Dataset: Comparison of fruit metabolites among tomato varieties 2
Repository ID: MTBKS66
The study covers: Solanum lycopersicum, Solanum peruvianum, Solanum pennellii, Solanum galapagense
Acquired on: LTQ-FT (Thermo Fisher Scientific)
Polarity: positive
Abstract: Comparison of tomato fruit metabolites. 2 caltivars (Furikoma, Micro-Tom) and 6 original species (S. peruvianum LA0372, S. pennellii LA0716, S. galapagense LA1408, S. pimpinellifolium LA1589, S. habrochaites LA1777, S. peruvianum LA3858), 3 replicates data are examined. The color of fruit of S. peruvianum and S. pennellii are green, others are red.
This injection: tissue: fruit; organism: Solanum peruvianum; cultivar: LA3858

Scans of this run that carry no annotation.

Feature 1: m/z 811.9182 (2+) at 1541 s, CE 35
weak [<5%]: [722.582 802.543]
medium [5-25%]: [666.759 681.477 723.380 728.913 788.930 794.102 1066.457 1067.483 1164.494 1165.471 1166.554 1222.713 1223.610]
very strong [>60%]: [680.573 736.896 737.577]

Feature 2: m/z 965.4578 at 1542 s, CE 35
medium [5-25%]: [316.908 325.111 478.340 560.292 648.693 657.230 781.136 802.632]
strong [25-60%]: [382.228 749.533 851.870 885.536 888.629 921.259 929.176 932.478 947.103]
very strong [>60%]: [848.750]

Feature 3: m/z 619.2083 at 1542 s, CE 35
medium [5-25%]: [211.087 232.982 259.077 300.244 301.268 324.928 407.393 448.218 471.234 494.588 502.708 522.170 537.880 600.578 601.399]
strong [25-60%]: [295.009 309.223]
very strong [>60%]: [308.158]

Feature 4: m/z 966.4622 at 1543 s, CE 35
medium [5-25%]: [353.340 441.277 589.120 592.511 613.141 663.224 732.129 794.271 804.233 827.470 852.654 853.560]
strong [25-60%]: [749.840 851.326 929.695 930.381]
very strong [>60%]: [918.696 948.179]

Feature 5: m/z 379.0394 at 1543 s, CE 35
strong [25-60%]: [310.015]
very strong [>60%]: [310.986]

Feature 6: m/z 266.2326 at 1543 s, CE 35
weak [<5%]: [119.092 167.049 195.192 212.272 222.069 223.160 223.913 244.137 250.108]
medium [5-25%]: [166.097 174.056 239.068 249.204 257.887]
strong [25-60%]: [201.951]
very strong [>60%]: [237.950]

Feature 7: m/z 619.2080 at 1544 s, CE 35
medium [5-25%]: [228.106 259.189 407.223 411.237 439.122 472.362 545.404 547.398]
strong [25-60%]: [294.991 300.228 309.091 434.212 558.899 573.162 587.004 600.985]
very strong [>60%]: [301.158 308.195]

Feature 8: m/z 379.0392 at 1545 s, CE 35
strong [25-60%]: [310.040]
very strong [>60%]: [310.961]

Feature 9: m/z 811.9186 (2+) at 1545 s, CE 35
weak [<5%]: [1066.438]
medium [5-25%]: [666.644 679.732 681.384 722.985 723.671 738.515 788.834 789.558 794.204 802.572 1067.536 1165.552 1166.542 1223.394]
strong [25-60%]: [680.654 736.590]
very strong [>60%]: [737.485]

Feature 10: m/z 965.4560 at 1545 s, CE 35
medium [5-25%]: [495.192 519.185 549.178 588.198 589.089 635.451 681.936 740.762 824.825 881.254]
strong [25-60%]: [641.402 803.049 818.333 916.038 920.786 947.418]
very strong [>60%]: [623.652 946.818]

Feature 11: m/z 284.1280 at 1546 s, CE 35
very strong [>60%]: [147.059]

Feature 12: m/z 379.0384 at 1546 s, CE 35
strong [25-60%]: [310.031]
very strong [>60%]: [310.981]

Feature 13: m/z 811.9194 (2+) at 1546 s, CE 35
weak [<5%]: [666.174 723.937 728.729 802.635 1066.645 1164.723]
medium [5-25%]: [666.867 680.236 723.222 794.440 1067.591 1165.625 1166.509 1223.598]
strong [25-60%]: [680.961 736.727 789.002]
very strong [>60%]: [737.517]

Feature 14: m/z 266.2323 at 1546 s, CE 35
weak [<5%]: [175.208 195.197 203.123 220.039 223.089 250.940 256.969]
medium [5-25%]: [166.083 167.154 174.052 257.829]
strong [25-60%]: [202.071 249.150]
very strong [>60%]: [237.966]

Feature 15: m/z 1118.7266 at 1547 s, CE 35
medium [5-25%]: [542.307]
strong [25-60%]: [523.254 777.173 844.545 957.153 972.213 1083.322 1101.530]
very strong [>60%]: [969.258 1060.541]

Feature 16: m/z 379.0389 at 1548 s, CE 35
strong [25-60%]: [309.977]
very strong [>60%]: [310.932]

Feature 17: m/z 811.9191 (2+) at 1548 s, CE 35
weak [<5%]: [1222.525]
medium [5-25%]: [666.359 667.109 680.179 681.442 723.487 728.632 737.962 788.966 793.757 794.488 1067.421 1164.551 1165.546 1166.505 1223.560]
strong [25-60%]: [680.792]
very strong [>60%]: [737.166]

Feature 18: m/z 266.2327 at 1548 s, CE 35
weak [<5%]: [119.128 167.073 174.092 195.142 222.270 223.091 248.308]
medium [5-25%]: [166.101 249.142]
very strong [>60%]: [202.086 238.066]

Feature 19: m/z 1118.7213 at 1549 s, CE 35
strong [25-60%]: [666.063 776.146 876.370 929.271]
very strong [>60%]: [633.212 933.137 954.644 1020.628 1100.548]

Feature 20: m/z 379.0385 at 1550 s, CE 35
strong [25-60%]: [309.923]
very strong [>60%]: [310.950]

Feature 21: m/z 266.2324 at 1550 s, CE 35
weak [<5%]: [174.134 175.108 202.977 247.991 249.142]
medium [5-25%]: [166.110 167.169 222.921 257.858]
strong [25-60%]: [202.032]
very strong [>60%]: [237.925]

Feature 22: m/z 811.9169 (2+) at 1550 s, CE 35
weak [<5%]: [728.235 802.304 1067.395 1164.560]
medium [5-25%]: [666.077 667.164 680.137 722.825 723.600 737.971 789.012 794.036 1066.451 1165.528 1166.511 1223.637]
strong [25-60%]: [680.940]
very strong [>60%]: [737.154]

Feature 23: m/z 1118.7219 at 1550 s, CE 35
medium [5-25%]: [719.556 840.551 1100.938]
strong [25-60%]: [617.331 681.216 682.448 903.090 957.772 986.157 1031.936 1086.033]
very strong [>60%]: [822.549 1100.214]

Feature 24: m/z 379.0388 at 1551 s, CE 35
strong [25-60%]: [309.993]
very strong [>60%]: [310.957]

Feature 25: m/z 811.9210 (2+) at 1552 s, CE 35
weak [<5%]: [802.525 1066.452 1067.492 1164.525 1222.472]
medium [5-25%]: [666.122 667.076 723.250 728.454 737.955 789.020 794.568 1165.613 1166.558 1223.485]
strong [25-60%]: [680.266 680.998]
very strong [>60%]: [737.112]

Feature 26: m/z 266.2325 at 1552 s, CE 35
weak [<5%]: [223.002 224.828 239.090 258.275]
medium [5-25%]: [166.066 167.136 174.127]
strong [25-60%]: [202.013 249.087]
very strong [>60%]: [238.049]

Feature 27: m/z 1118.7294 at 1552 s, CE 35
medium [5-25%]: [937.885 1025.546 1058.407]
strong [25-60%]: [504.486 823.295 955.913 988.416 1009.979]
very strong [>60%]: [481.241 787.766 961.902 1074.776]

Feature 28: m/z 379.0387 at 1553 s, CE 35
strong [25-60%]: [309.983]
very strong [>60%]: [310.968]

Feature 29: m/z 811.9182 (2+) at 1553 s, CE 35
weak [<5%]: [728.582 1164.524]
medium [5-25%]: [666.186 666.932 679.762 681.484 723.361 788.940 794.145 802.588 1066.423 1067.418 1165.507 1166.502 1223.568]
strong [25-60%]: [680.668 736.658]
very strong [>60%]: [737.451]

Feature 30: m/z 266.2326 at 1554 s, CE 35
weak [<5%]: [136.094 138.114 175.215 225.127 230.133 239.136]
medium [5-25%]: [166.027 166.995 174.079 248.258 249.289 258.266]
strong [25-60%]: [202.056]
very strong [>60%]: [238.010]

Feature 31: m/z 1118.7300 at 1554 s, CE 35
strong [25-60%]: [920.476 986.045 1100.636]
very strong [>60%]: [776.252 831.037 1072.135 1075.185]

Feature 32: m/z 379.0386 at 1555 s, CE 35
strong [25-60%]: [310.127]
very strong [>60%]: [311.032]

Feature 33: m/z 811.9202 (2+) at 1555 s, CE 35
medium [5-25%]: [666.062 666.858 723.321 728.480 794.065 802.608 1066.484 1067.522 1164.559 1165.496 1166.447 1222.721 1223.610]
strong [25-60%]: [680.206 680.948 788.977]
very strong [>60%]: [736.884 737.554]

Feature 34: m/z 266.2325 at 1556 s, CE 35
weak [<5%]: [137.883 194.233 195.083 222.124 222.970 225.129 238.959 248.163 251.058]
medium [5-25%]: [166.162 167.175 174.011 248.914 258.267]
strong [25-60%]: [202.077]
very strong [>60%]: [237.946]

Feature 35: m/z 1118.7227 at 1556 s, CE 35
medium [5-25%]: [781.696 1058.448]
strong [25-60%]: [653.457 666.451 799.376 939.539 957.657 987.454]
very strong [>60%]: [956.302 1100.098 1100.780]

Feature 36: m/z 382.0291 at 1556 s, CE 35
very strong [>60%]: [313.900]

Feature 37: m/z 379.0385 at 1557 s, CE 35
strong [25-60%]: [310.029]
very strong [>60%]: [310.976]

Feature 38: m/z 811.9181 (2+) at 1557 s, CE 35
medium [5-25%]: [666.110 666.875 681.503 723.528 738.459 788.823 789.484 794.369 1065.418 1066.469 1164.443 1165.509 1166.470 1222.546 1223.581]
strong [25-60%]: [736.747]
very strong [>60%]: [680.526 737.472]

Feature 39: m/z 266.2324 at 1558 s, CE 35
weak [<5%]: [138.111 174.069 195.191 197.109 202.971 220.162 222.238 222.974 230.289 231.121 249.236 257.771]
medium [5-25%]: [166.186 167.148 238.853 248.233]
strong [25-60%]: [202.062]
very strong [>60%]: [238.058]

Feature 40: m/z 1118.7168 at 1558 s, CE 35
medium [5-25%]: [794.351 1007.557]
strong [25-60%]: [598.582 817.020 938.302 1100.719]
very strong [>60%]: [1058.912]

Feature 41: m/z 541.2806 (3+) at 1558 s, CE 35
weak [<5%]: [497.755 525.781]
medium [5-25%]: [491.346 509.720 680.053]
very strong [>60%]: [736.503]

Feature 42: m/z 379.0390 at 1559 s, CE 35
strong [25-60%]: [309.997]
very strong [>60%]: [311.001]

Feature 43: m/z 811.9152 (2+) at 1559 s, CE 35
weak [<5%]: [793.789 1222.530]
medium [5-25%]: [666.679 680.183 722.950 723.590 728.699 794.567 1066.458 1067.491 1164.687 1165.625 1166.502 1223.631]
strong [25-60%]: [680.966 736.815 788.979]
very strong [>60%]: [737.547]

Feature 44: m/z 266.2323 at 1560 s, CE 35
weak [<5%]: [138.081 167.177 203.117 221.142 223.145 238.978 251.275]
medium [5-25%]: [165.991 173.936 258.260]
strong [25-60%]: [202.047]
very strong [>60%]: [238.080 248.958]

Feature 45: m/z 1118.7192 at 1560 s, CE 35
medium [5-25%]: [677.201 952.891]
strong [25-60%]: [506.316 668.380 933.833 983.068 1058.392]
very strong [>60%]: [743.595 850.189 1011.631]

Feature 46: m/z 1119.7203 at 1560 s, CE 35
medium [5-25%]: [778.349 841.216 1034.167]
strong [25-60%]: [483.499 903.609 987.279 999.426 1013.103 1075.439]
very strong [>60%]: [754.557]

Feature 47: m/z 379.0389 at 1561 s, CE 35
strong [25-60%]: [310.007]
very strong [>60%]: [310.992]

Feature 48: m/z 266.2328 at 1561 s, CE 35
weak [<5%]: [167.066 203.110 222.152 225.043 248.045]
medium [5-25%]: [166.055 174.039 223.107 239.011 249.116]
strong [25-60%]: [202.047]
very strong [>60%]: [237.961]

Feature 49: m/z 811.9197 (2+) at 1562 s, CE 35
weak [<5%]: [802.675 1164.513]
medium [5-25%]: [666.654 722.740 723.561 728.109 788.897 793.928 794.565 1066.480 1067.443 1165.559 1166.549 1223.534]
strong [25-60%]: [680.335 680.977 736.754]
very strong [>60%]: [737.461]

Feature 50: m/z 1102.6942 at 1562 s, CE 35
weak [<5%]: [633.293]
medium [5-25%]: [339.393 391.324 485.264 486.253 487.289 607.100 608.370 647.343 892.359 893.396 971.417 1044.330 1074.231]
strong [25-60%]: [648.362 665.232 1084.556]
very strong [>60%]: [666.206]

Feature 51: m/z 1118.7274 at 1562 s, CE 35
medium [5-25%]: [488.120 779.272 1060.328 1082.356 1100.019]
strong [25-60%]: [681.172 938.885 947.498 960.309 1086.396]
very strong [>60%]: [817.066 908.257 956.561]

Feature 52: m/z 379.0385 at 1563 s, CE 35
strong [25-60%]: [310.041]
very strong [>60%]: [311.013]

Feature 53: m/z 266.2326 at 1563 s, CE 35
weak [<5%]: [195.039 221.193 221.994 222.995 225.059 251.128]
medium [5-25%]: [166.105 174.031 258.231]
strong [25-60%]: [202.103 249.199]
very strong [>60%]: [237.998]

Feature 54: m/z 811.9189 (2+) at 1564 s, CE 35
medium [5-25%]: [666.693 722.745 723.567 728.593 738.363 789.644 794.151 1066.431 1067.423 1165.642 1166.538 1222.627 1223.584]
strong [25-60%]: [680.343 681.022 788.846]
very strong [>60%]: [736.896 737.546]

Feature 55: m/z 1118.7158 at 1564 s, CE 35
medium [5-25%]: [1068.595 1100.533]
strong [25-60%]: [665.219 833.393 919.974 998.411 1004.040 1058.524]
very strong [>60%]: [483.315 651.334 786.253 1082.512]

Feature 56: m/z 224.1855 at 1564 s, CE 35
weak [<5%]: [154.199 161.049 168.102 178.100 178.949 180.091 196.082 202.092 215.238]
medium [5-25%]: [189.105 197.105 206.182]
strong [25-60%]: [182.957 208.107]
very strong [>60%]: [207.136]

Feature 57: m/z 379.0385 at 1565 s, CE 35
strong [25-60%]: [309.966]
very strong [>60%]: [310.951]

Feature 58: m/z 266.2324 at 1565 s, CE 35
weak [<5%]: [119.049 137.961 195.115 258.082]
medium [5-25%]: [166.133 167.180 173.936 222.781 249.223]
very strong [>60%]: [202.063 238.049]

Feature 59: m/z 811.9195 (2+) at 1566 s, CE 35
weak [<5%]: [666.102 802.755 1066.542]
medium [5-25%]: [667.045 680.106 681.426 723.466 728.370 737.943 788.832 789.611 794.050 1067.481 1165.480 1166.479 1223.532]
strong [25-60%]: [680.742]
very strong [>60%]: [737.153]

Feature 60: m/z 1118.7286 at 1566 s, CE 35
strong [25-60%]: [1019.587 1056.292 1074.654]
very strong [>60%]: [330.789 986.935 1058.819]

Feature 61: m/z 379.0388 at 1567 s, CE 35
strong [25-60%]: [309.993]
very strong [>60%]: [310.982]

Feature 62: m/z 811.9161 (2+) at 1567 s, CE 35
medium [5-25%]: [666.101 666.760 679.941 681.461 722.796 723.499 728.414 788.829 789.463 794.131 802.597 1165.528 1166.487 1222.543 1223.541]
strong [25-60%]: [680.715 736.686]
very strong [>60%]: [737.468]

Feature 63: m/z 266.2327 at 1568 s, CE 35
weak [<5%]: [138.087 195.149 222.224 223.121 248.075 251.244]
medium [5-25%]: [166.075 167.100 173.933 203.149 249.099 257.823]
strong [25-60%]: [202.017]
very strong [>60%]: [237.992]

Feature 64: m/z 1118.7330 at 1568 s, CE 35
medium [5-25%]: [1074.724]
strong [25-60%]: [915.331]
very strong [>60%]: [1058.461 1101.055]

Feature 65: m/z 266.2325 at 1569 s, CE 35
weak [<5%]: [138.037 167.069 194.999 223.229 251.041]
medium [5-25%]: [166.084 174.038 174.950 220.903 249.239]
strong [25-60%]: [202.004]
very strong [>60%]: [237.991]

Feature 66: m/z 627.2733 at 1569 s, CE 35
weak [<5%]: [413.136 414.172 465.301 536.674 595.480]
medium [5-25%]: [415.326 608.260 609.341]
very strong [>60%]: [314.190]

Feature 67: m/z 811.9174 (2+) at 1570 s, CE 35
weak [<5%]: [1067.415 1222.585]
medium [5-25%]: [666.070 666.942 680.159 723.249 728.204 793.832 794.494 1066.448 1164.571 1165.605 1166.545 1223.549]
strong [25-60%]: [680.989 736.741 788.992]
very strong [>60%]: [737.463]

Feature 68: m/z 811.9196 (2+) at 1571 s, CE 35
weak [<5%]: [723.919 1164.466]
medium [5-25%]: [666.683 680.109 681.480 723.200 728.538 788.975 793.749 794.509 802.670 1067.451 1165.520 1166.497 1223.523]
strong [25-60%]: [680.763 736.675]
very strong [>60%]: [737.427]

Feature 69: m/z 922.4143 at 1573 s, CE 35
medium [5-25%]: [529.078 566.189 617.337 626.878 688.426 703.753 791.649 799.944 863.998 886.556]
strong [25-60%]: [678.114]
very strong [>60%]: [790.125]

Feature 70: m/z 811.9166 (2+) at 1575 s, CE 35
medium [5-25%]: [666.192 666.936 681.552 723.317 728.515 794.222 1066.495 1067.523 1164.582 1165.527 1166.560 1223.517]
strong [25-60%]: [680.129 680.850 736.640 737.931 789.030]
very strong [>60%]: [737.304]

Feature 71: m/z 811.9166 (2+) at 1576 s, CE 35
weak [<5%]: [667.437 728.692 1067.433 1167.478]
medium [5-25%]: [666.671 680.153 722.978 723.643 788.958 793.820 794.436 1164.467 1165.569 1166.498 1223.518]
strong [25-60%]: [680.955 736.625]
very strong [>60%]: [737.570]

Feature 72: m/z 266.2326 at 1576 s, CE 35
weak [<5%]: [175.094 203.212 222.190 222.983 257.718]
medium [5-25%]: [167.178 174.144 247.941]
strong [25-60%]: [249.150]
very strong [>60%]: [202.017 238.064]

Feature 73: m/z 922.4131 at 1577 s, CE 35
medium [5-25%]: [789.784 883.347]
strong [25-60%]: [503.225 565.970 568.248 571.194 904.566]
very strong [>60%]: [504.027 609.349 760.173 763.239 791.342]

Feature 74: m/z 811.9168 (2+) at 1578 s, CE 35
medium [5-25%]: [666.107 666.976 679.745 681.443 723.321 728.534 793.819 794.505 1066.458 1067.421 1165.623 1166.521 1167.682 1223.508]
strong [25-60%]: [736.716 788.955]
very strong [>60%]: [680.716 737.521]
